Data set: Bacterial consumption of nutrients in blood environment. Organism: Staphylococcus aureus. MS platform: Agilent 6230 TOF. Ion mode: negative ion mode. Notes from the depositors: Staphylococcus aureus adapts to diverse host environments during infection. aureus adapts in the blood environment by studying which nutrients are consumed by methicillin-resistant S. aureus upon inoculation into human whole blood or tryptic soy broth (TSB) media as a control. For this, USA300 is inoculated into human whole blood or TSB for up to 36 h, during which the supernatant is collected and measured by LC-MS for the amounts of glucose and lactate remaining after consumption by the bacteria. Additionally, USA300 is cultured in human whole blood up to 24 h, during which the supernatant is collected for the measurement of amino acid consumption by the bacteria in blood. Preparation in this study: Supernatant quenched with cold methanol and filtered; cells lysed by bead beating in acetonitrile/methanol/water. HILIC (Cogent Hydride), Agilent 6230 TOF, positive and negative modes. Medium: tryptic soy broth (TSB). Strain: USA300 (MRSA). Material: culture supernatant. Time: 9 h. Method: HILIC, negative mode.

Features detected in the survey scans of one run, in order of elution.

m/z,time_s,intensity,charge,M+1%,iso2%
650.352,704,1.2e4,-,-,-
424.206,704,1.1e4,-,-,-
588.331,704,1.1e4,-,-,-
356.156,704,9.4e3,-,-,-
341.216,704,9.4e3,-,-,-
513.301,704,8.8e3,-,-,-
362.131,704,8.7e3,-,-,-
672.333,704,7.8e3,-,-,-
450.230,704,7.2e3,-,-,-
577.299,704,6.8e3,-,-,-
377.191,704,6.5e3,-,-,-
261.075,705,3.5e4,1,13,39
339.091,705,2.9e4,-,-,-
408.201,705,2.6e4,-,-,-
298.150,705,2.4e4,1,23,-
463.285,705,2.3e4,1,29,-
463.203,705,1.6e4,-,-,-
326.146,705,1.5e4,-,-,-
478.237,705,1.1e4,-,-,-
301.112,705,1.0e4,-,-,-
388.216,705,9.6e3,-,-,-
476.218,705,9.3e3,-,-,-
419.162,705,8.0e3,-,-,-
350.181,705,8.0e3,-,-,-
354.171,705,7.6e3,-,-,-
351.086,705,7.6e3,-,-,-
248.040,705,7.4e3,-,-,-
529.208,705,6.5e3,-,-,-
192.035,705,6.3e3,-,-,-
251.096,705,5.9e3,-,-,-
648.332,705,5.6e3,-,-,-
651.347,705,5.4e3,-,-,-
254.108,706,4.5e4,-,-,-
352.109,706,3.9e4,-,-,-
382.120,706,3.8e4,-,-,-
454.231,706,2.7e4,-,-,-
367.156,706,2.3e4,-,-,-
448.231,706,1.8e4,-,-,-
353.158,706,1.7e4,-,-,-
433.275,706,1.3e4,-,-,-
